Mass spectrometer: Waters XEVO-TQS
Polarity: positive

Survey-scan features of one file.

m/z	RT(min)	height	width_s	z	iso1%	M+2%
181.710	3.99	1.3e8	71	-	-	-
182.670	3.99	1.3e8	24	-	-	-
182.542	3.99	1.3e8	53	-	-	-
182.478	3.99	1.3e8	75	-	-	-
182.414	3.99	1.3e8	84	-	-	-
182.350	3.99	1.3e8	86	-	-	-
182.286	3.99	1.3e8	86	-	-	-
182.222	3.99	1.3e8	88	-	-	-
182.158	3.99	1.3e8	88	-	-	-
182.094	3.99	1.3e8	86	-	-	-
182.030	3.99	1.3e8	84	-	-	-
181.966	3.99	1.3e8	86	-	-	-
181.902	3.99	1.3e8	84	-	-	-
181.838	3.99	1.3e8	82	-	-	-
181.774	3.99	1.3e8	80	-	-	-
182.734	3.99	1.3e8	22	-	-	-
183.375	3.99	1.3e8	20	-	-	-
183.311	3.99	1.3e8	20	-	-	-
183.246	3.99	1.3e8	20	-	-	-
183.182	3.99	1.3e8	20	-	-	-
183.054	3.99	1.3e8	22	-	-	-
182.990	3.99	1.3e8	22	-	-	-
182.926	3.99	1.3e8	22	-	-	-
182.862	3.99	1.3e8	22	-	-	-
182.798	3.99	1.3e8	20	-	-	-
181.646	3.99	1.3e8	55	-	-	-
183.439	3.99	1.3e8	20	-	-	-
183.503	3.99	1.3e8	20	-	-	-
183.118	4.03	1.3e8	20	-	-	-
182.606	4.20	1.3e8	24	-	-	-
182.222	4.64	1.3e8	88	-	-	-
236.331	4.71	1.3e8	53	-	-	-
236.267	4.71	1.3e8	57	-	-	-
236.203	4.71	1.3e8	57	-	-	-
236.139	4.71	1.3e8	59	-	-	-
236.075	4.71	1.3e8	57	-	-	-
236.011	4.71	1.3e8	57	-	-	-
235.883	4.71	1.3e8	57	-	-	-
235.947	4.74	1.3e8	57	-	-	-
235.819	4.74	1.3e8	49	-	-	-
235.755	4.74	1.3e8	49	-	-	-
236.459	4.78	1.3e8	45	-	-	-
236.395	4.78	1.3e8	49	-	-	-
236.459	4.91	1.3e8	45	-	-	-
235.691	4.91	1.3e8	47	-	-	-
195.669	5.05	1.3e8	8	-	-	-
195.605	5.05	1.3e8	8	-	-	-
195.541	5.05	1.3e8	6	-	-	-
196.374	5.05	1.2e8	8	-	-	-
195.862	5.08	1.3e8	8	-	-	-
195.798	5.08	1.3e8	8	-	-	-
195.734	5.08	1.3e8	8	-	-	-
195.926	5.08	1.3e8	8	-	-	-
196.246	5.08	1.3e8	8	-	-	-
196.182	5.08	1.3e8	8	-	-	-
196.118	5.08	1.3e8	8	-	-	-
196.054	5.08	1.3e8	14	-	-	-
195.990	5.08	1.3e8	8	-	-	-
236.523	5.08	1.3e8	39	-	-	-
196.310	5.08	1.3e8	8	-	-	-
158.464	5.11	1.3e8	8	-	-	-
157.568	5.15	1.3e8	8	-	-	-
158.400	5.15	1.3e8	8	-	-	-
158.336	5.15	1.3e8	8	-	-	-
158.272	5.15	1.3e8	8	-	-	-
158.208	5.15	1.3e8	8	-	-	-
158.144	5.15	1.3e8	8	-	-	-
158.080	5.15	1.3e8	8	-	-	-
158.016	5.15	1.3e8	8	-	-	-
157.888	5.15	1.3e8	8	-	-	-
157.824	5.15	1.3e8	8	-	-	-
157.760	5.15	1.3e8	8	-	-	-
157.696	5.15	1.3e8	8	-	-	-
157.632	5.15	1.3e8	8	-	-	-
157.952	5.15	1.3e8	8	-	-	-
236.587	5.18	1.3e8	27	-	-	-
235.627	5.18	1.3e8	39	-	-	-
236.651	5.18	1.3e8	27	-	-	-
236.972	5.18	1.2e8	27	-	-	-
236.908	5.18	1.2e8	24	-	-	-
237.036	5.22	1.3e8	27	-	-	-
236.716	5.22	1.3e8	24	-	-	-
237.100	5.22	1.3e8	27	-	-	-
237.164	5.22	1.3e8	27	-	-	-
237.228	5.22	1.3e8	27	-	-	-
237.292	5.22	1.3e8	27	-	-	-
236.844	5.22	1.3e8	24	-	-	-
237.356	5.22	1.2e8	27	-	-	-
219.234	5.62	1.2e8	8	-	-	-
219.170	5.62	1.2e8	8	-	-	-
219.106	5.62	1.2e8	8	-	-	-
219.042	5.62	1.2e8	8	-	-	-
218.978	5.62	1.2e8	10	-	-	-
326.936	6.03	1.3e8	35	-	-	-
327.128	6.07	1.3e8	31	-	-	-
327.000	6.07	1.3e8	35	-	-	-
328.920	6.17	1.3e8	27	-	-	-
327.320	6.17	1.3e8	27	-	-	-
327.256	6.17	1.3e8	27	-	-	-
327.192	6.17	1.3e8	31	-	-	-
329.048	6.17	1.3e8	27	-	-	-
329.113	6.17	1.3e8	27	-	-	-
326.871	6.17	1.3e8	31	-	-	-
326.807	6.17	1.3e8	33	-	-	-
326.743	6.17	1.3e8	29	-	-	-
326.679	6.17	1.3e8	29	-	-	-
326.615	6.17	1.3e8	27	-	-	-
326.551	6.17	1.3e8	24	-	-	-
327.064	6.17	1.3e8	31	-	-	-
125.869	6.17	1.3e8	33	-	-	-
125.933	6.17	1.3e8	33	-	-	-
125.997	6.17	1.3e8	33	-	-	-
126.061	6.17	1.3e8	35	-	-	-
126.125	6.17	1.3e8	29	-	-	-
126.189	6.17	1.3e8	27	-	-	-
126.253	6.17	1.3e8	24	-	-	-
125.805	6.17	1.3e8	33	-	-	-
125.740	6.17	1.3e8	29	-	-	-
125.548	6.17	1.3e8	24	-	-	-
125.612	6.17	1.3e8	27	-	-	-
125.676	6.17	1.3e8	27	-	-	-
125.484	6.17	1.3e8	24	-	-	-
214.880	6.17	1.2e8	14	-	-	-
214.944	6.17	1.2e8	14	-	-	-
590.909	6.20	1.3e8	8	-	-	-
328.984	6.20	1.3e8	27	-	-	-
328.856	6.20	1.3e8	24	-	-	-
328.792	6.20	1.3e8	27	-	-	-
328.728	6.20	1.3e8	24	-	-	-
328.664	6.20	1.3e8	24	-	-	-
328.600	6.20	1.3e8	20	-	-	-
328.536	6.20	1.3e8	20	-	-	-
327.384	6.20	1.3e8	24	-	-	-
329.305	6.20	1.3e8	24	-	-	-
329.241	6.20	1.3e8	24	-	-	-
329.177	6.20	1.3e8	27	-	-	-
326.487	6.20	1.3e8	24	-	-	-
590.973	6.20	1.3e8	8	-	-	-
591.037	6.20	1.3e8	8	-	-	-
590.845	6.20	1.3e8	8	-	-	-
591.165	6.20	1.3e8	8	-	-	-
590.781	6.20	1.3e8	8	-	-	-
591.101	6.20	1.3e8	8	-	-	-
590.717	6.20	1.3e8	8	-	-	-
590.653	6.20	1.3e8	8	-	-	-
591.229	6.20	1.2e8	8	-	-	-
329.369	6.20	1.2e8	22	-	-	-
327.448	6.20	1.2e8	12	-	-	-
593.150	6.20	1.1e8	8	-	-	-
468.946	6.27	1.3e8	8	-	-	-
469.138	6.27	1.3e8	8	-	-	-
469.202	6.27	1.3e8	8	-	-	-
469.523	6.27	1.3e8	8	-	-	-
469.587	6.27	1.3e8	8	-	-	-
469.651	6.27	1.3e8	8	-	-	-
469.715	6.27	1.3e8	8	-	-	-
469.907	6.27	1.3e8	10	-	-	-
469.074	6.27	1.3e8	8	-	-	-
469.010	6.27	1.3e8	8	-	-	-
468.882	6.27	1.3e8	10	-	-	-
468.818	6.27	1.3e8	8	-	-	-
568.310	6.27	1.3e8	10	-	-	-
568.374	6.27	1.3e8	10	-	-	-
568.246	6.27	1.3e8	10	-	-	-
787.897	6.27	1.3e8	8	-	-	-
789.433	6.27	1.3e8	8	-	-	-
789.241	6.27	1.3e8	8	-	-	-
788.857	6.27	1.3e8	8	-	-	-
490.778	6.30	1.3e8	10	-	-	-
490.842	6.30	1.3e8	8	-	-	-
491.099	6.30	1.3e8	8	-	-	-
491.163	6.30	1.3e8	8	-	-	-
491.227	6.30	1.3e8	8	-	-	-
491.291	6.30	1.3e8	8	-	-	-
491.355	6.30	1.3e8	8	-	-	-
491.419	6.30	1.3e8	8	-	-	-
491.483	6.30	1.3e8	8	-	-	-
491.547	6.30	1.3e8	8	-	-	-
491.611	6.30	1.3e8	8	-	-	-
491.675	6.30	1.3e8	8	-	-	-
491.739	6.30	1.3e8	8	-	-	-
491.803	6.30	1.3e8	8	-	-	-
491.867	6.30	1.3e8	8	-	-	-
491.035	6.30	1.3e8	8	-	-	-
490.907	6.30	1.3e8	8	-	-	-
490.970	6.30	1.3e8	8	-	-	-
491.931	6.30	1.3e8	8	-	-	-
491.995	6.30	1.3e8	8	-	-	-
513.315	6.30	1.3e8	8	-	-	-
513.251	6.30	1.3e8	8	-	-	-
513.187	6.30	1.3e8	8	-	-	-
833.670	6.30	1.3e8	8	-	-	-
833.606	6.30	1.3e8	8	-	-	-
833.542	6.30	1.3e8	8	-	-	-
833.478	6.30	1.3e8	8	-	-	-
833.414	6.30	1.3e8	8	-	-	-
833.350	6.30	1.3e8	8	-	-	-
833.286	6.30	1.3e8	8	-	-	-
833.222	6.30	1.3e8	8	-	-	-
833.158	6.30	1.3e8	8	-	-	-
833.030	6.30	1.3e8	8	-	-	-
832.966	6.30	1.3e8	8	-	-	-
832.902	6.30	1.3e8	8	-	-	-
832.838	6.30	1.3e8	8	-	-	-
832.774	6.30	1.3e8	8	-	-	-
832.710	6.30	1.3e8	8	-	-	-
832.646	6.30	1.3e8	8	-	-	-
833.094	6.30	1.3e8	8	-	-	-
832.582	6.30	1.3e8	10	-	-	-
513.379	6.30	1.3e8	8	-	-	-
513.507	6.30	1.3e8	8	-	-	-
513.571	6.30	1.3e8	8	-	-	-
513.635	6.30	1.3e8	8	-	-	-
513.699	6.30	1.3e8	8	-	-	-
513.443	6.30	1.3e8	8	-	-	-
832.518	6.30	1.3e8	10	-	-	-
832.454	6.30	1.3e8	10	-	-	-
832.390	6.30	1.3e8	10	-	-	-
832.326	6.30	1.3e8	10	-	-	-
832.262	6.30	1.3e8	10	-	-	-
832.198	6.30	1.3e8	10	-	-	-
832.134	6.30	1.3e8	10	-	-	-
832.069	6.30	1.3e8	8	-	-	-
832.005	6.30	1.3e8	8	-	-	-
831.941	6.30	1.3e8	8	-	-	-
831.877	6.30	1.3e8	10	-	-	-
433.093	6.34	1.2e8	12	-	-	-
433.028	6.34	1.2e8	12	-	-	-
432.900	6.34	1.2e8	12	-	-	-
433.157	6.34	1.2e8	12	-	-	-
433.285	6.34	1.2e8	12	-	-	-
433.221	6.34	1.2e8	12	-	-	-
432.964	6.34	1.2e8	12	-	-	-
432.772	6.34	1.2e8	12	-	-	-
432.836	6.34	1.2e8	12	-	-	-
145.208	6.37	1.3e8	65	-	-	-
144.824	6.37	1.3e8	33	-	-	-
144.760	6.37	1.3e8	31	-	-	-
144.696	6.37	1.3e8	31	-	-	-
144.632	6.37	1.3e8	65	-	-	-
145.144	6.37	1.3e8	24	-	-	-
145.080	6.37	1.3e8	31	-	-	-
145.016	6.37	1.3e8	73	-	-	-
144.952	6.37	1.3e8	31	-	-	-
144.888	6.37	1.3e8	204	-	-	-
144.568	6.37	1.3e8	65	-	-	-
145.272	6.44	1.3e8	59	-	-	-
147.130	6.44	1.3e8	24	-	-	-
147.065	6.44	1.3e8	24	-	-	-
146.937	6.44	1.3e8	24	-	-	-
146.873	6.44	1.3e8	57	-	-	-
146.809	6.44	1.3e8	24	-	-	-
308.431	6.44	1.3e8	24	-	-	-
308.367	6.44	1.3e8	27	-	-	-
308.303	6.44	1.3e8	27	-	-	-
308.239	6.44	1.3e8	27	-	-	-
308.175	6.44	1.3e8	31	-	-	-
308.111	6.44	1.3e8	33	-	-	-
308.047	6.44	1.3e8	27	-	-	-
307.983	6.44	1.3e8	27	-	-	-
307.919	6.44	1.3e8	24	-	-	-
307.855	6.44	1.3e8	22	-	-	-
144.504	6.44	1.3e8	59	-	-	-
144.440	6.44	1.3e8	51	-	-	-
307.791	6.44	1.3e8	24	-	-	-
147.001	6.44	1.3e8	27	-	-	-
146.745	6.44	1.3e8	20	-	-	-
146.681	6.44	1.3e8	18	-	-	-
145.336	6.44	1.3e8	51	-	-	-
147.194	6.44	1.3e8	27	-	-	-
146.617	6.44	1.3e8	18	-	-	-
308.495	6.44	1.3e8	20	-	-	-
307.727	6.44	1.2e8	22	-	-	-
146.553	6.44	1.2e8	18	-	-	-
147.258	6.44	1.2e8	18	-	-	-
447.306	6.51	1.3e8	12	-	-	-
447.242	6.51	1.3e8	12	-	-	-
447.050	6.51	1.3e8	12	-	-	-
446.986	6.51	1.3e8	12	-	-	-
446.922	6.51	1.3e8	12	-	-	-
446.858	6.51	1.3e8	12	-	-	-
446.794	6.51	1.3e8	10	-	-	-
447.370	6.51	1.3e8	10	-	-	-
447.434	6.51	1.1e8	12	-	-	-
447.114	6.54	1.3e8	12	-	-	-
447.178	6.54	1.3e8	12	-	-	-
361.127	6.64	1.3e8	167	-	-	-
361.063	6.64	1.3e8	167	-	-	-
360.999	6.64	1.3e8	167	-	-	-
360.935	6.64	1.3e8	167	-	-	-
360.871	6.64	1.3e8	167	-	-	-
360.807	6.64	1.3e8	167	-	-	-
360.550	6.64	1.3e8	167	-	-	-
359.014	6.64	1.3e8	169	-	-	-
358.950	6.64	1.3e8	169	-	-	-
358.886	6.64	1.3e8	169	-	-	-
358.822	6.64	1.3e8	169	-	-	-
358.758	6.64	1.3e8	169	-	-	-
358.694	6.64	1.3e8	169	-	-	-
358.630	6.64	1.3e8	169	-	-	-
358.566	6.64	1.3e8	167	-	-	-
359.078	6.64	1.3e8	169	-	-	-
359.270	6.64	1.3e8	167	-	-	-
359.206	6.64	1.3e8	167	-	-	-
359.142	6.64	1.3e8	167	-	-	-
656.594	6.64	1.1e8	12	-	-	-
349.922	6.68	1.3e8	43	-	-	-
350.114	6.68	1.3e8	49	-	-	-
350.434	6.68	1.3e8	43	-	-	-
350.370	6.68	1.3e8	49	-	-	-
350.306	6.68	1.3e8	51	-	-	-
350.242	6.68	1.3e8	51	-	-	-
350.178	6.68	1.3e8	49	-	-	-
144.824	6.81	1.3e8	41	-	-	-
144.760	6.81	1.3e8	41	-	-	-
145.080	6.81	1.3e8	41	-	-	-
144.952	6.81	1.3e8	41	-	-	-
144.888	6.81	1.3e8	204	-	-	-
350.050	6.81	1.3e8	49	-	-	-
349.922	6.81	1.3e8	43	-	-	-
350.434	6.81	1.3e8	43	-	-	-
350.370	6.81	1.3e8	49	-	-	-
350.306	6.81	1.3e8	51	-	-	-
350.178	6.81	1.3e8	49	-	-	-
350.114	6.81	1.3e8	49	-	-	-
359.462	6.81	1.3e8	163	-	-	-
282.307	6.81	1.3e8	10	-	-	-
282.371	6.81	1.3e8	10	-	-	-
282.114	6.81	1.3e8	10	-	-	-
145.144	6.85	1.3e8	41	-	-	-
349.986	6.85	1.3e8	49	-	-	-
349.858	6.85	1.3e8	43	-	-	-
349.794	6.85	1.3e8	33	-	-	-
350.498	6.85	1.3e8	41	-	-	-
350.242	6.85	1.3e8	51	-	-	-
350.562	6.88	1.3e8	33	-	-	-
349.730	6.88	1.3e8	31	-	-	-
350.626	6.88	1.3e8	31	-	-	-
144.696	6.92	1.3e8	41	-	-	-
144.632	6.92	1.3e8	65	-	-	-
521.445	6.95	1.3e8	10	-	-	-
521.381	6.95	1.3e8	8	-	-	-
521.830	6.95	1.3e8	10	-	-	-
521.766	6.95	1.3e8	8	-	-	-
521.702	6.95	1.3e8	10	-	-	-
521.638	6.95	1.3e8	8	-	-	-
521.574	6.95	1.3e8	10	-	-	-
543.341	6.95	1.3e8	12	-	-	-
499.614	6.95	1.3e8	12	-	-	-
498.973	6.95	1.3e8	12	-	-	-
521.189	6.95	1.3e8	8	-	-	-
521.318	6.95	1.3e8	8	-	-	-
521.253	6.95	1.3e8	10	-	-	-
804.798	6.98	1.3e8	8	-	-	-
804.734	6.98	1.3e8	10	-	-	-
804.670	6.98	1.3e8	10	-	-	-
804.030	6.98	1.3e8	12	-	-	-
803.966	6.98	1.3e8	10	-	-	-
803.902	6.98	1.3e8	8	-	-	-
499.550	6.98	1.3e8	8	-	-	-
499.486	6.98	1.3e8	8	-	-	-
499.358	6.98	1.3e8	8	-	-	-
499.294	6.98	1.3e8	8	-	-	-
499.230	6.98	1.3e8	10	-	-	-
499.422	6.98	1.3e8	8	-	-	-
804.862	6.98	1.3e8	8	-	-	-
847.882	6.98	1.3e8	8	-	-	-
850.251	6.98	1.3e8	8	-	-	-
850.187	6.98	1.3e8	8	-	-	-
850.122	6.98	1.3e8	8	-	-	-
849.802	6.98	1.3e8	6	-	-	-
804.926	6.98	1.3e8	8	-	-	-
805.566	6.98	1.3e8	8	-	-	-
805.502	6.98	1.3e8	8	-	-	-
805.438	6.98	1.3e8	8	-	-	-
805.374	6.98	1.3e8	8	-	-	-
805.310	6.98	1.3e8	10	-	-	-
805.246	6.98	1.3e8	8	-	-	-
805.182	6.98	1.3e8	10	-	-	-
805.118	6.98	1.3e8	10	-	-	-
805.630	6.98	1.3e8	8	-	-	-
805.054	6.98	1.3e8	10	-	-	-
804.990	6.98	1.3e8	8	-	-	-
805.694	6.98	1.3e8	8	-	-	-
805.758	6.98	1.3e8	8	-	-	-
583.803	7.02	1.3e8	6	-	-	-
760.497	7.02	1.3e8	14	-	-	-
803.838	7.02	1.3e8	8	-	-	-
760.433	7.02	1.3e8	14	-	-	-
760.305	7.02	1.3e8	14	-	-	-
760.241	7.02	1.3e8	14	-	-	-
760.113	7.02	1.3e8	14	-	-	-
760.369	7.02	1.3e8	14	-	-	-
144.824	7.09	1.3e8	41	-	-	-
144.760	7.09	1.3e8	41	-	-	-
144.696	7.09	1.3e8	41	-	-	-
144.632	7.09	1.3e8	65	-	-	-
145.144	7.09	1.3e8	41	-	-	-
145.080	7.09	1.3e8	41	-	-	-
145.016	7.09	1.3e8	73	-	-	-
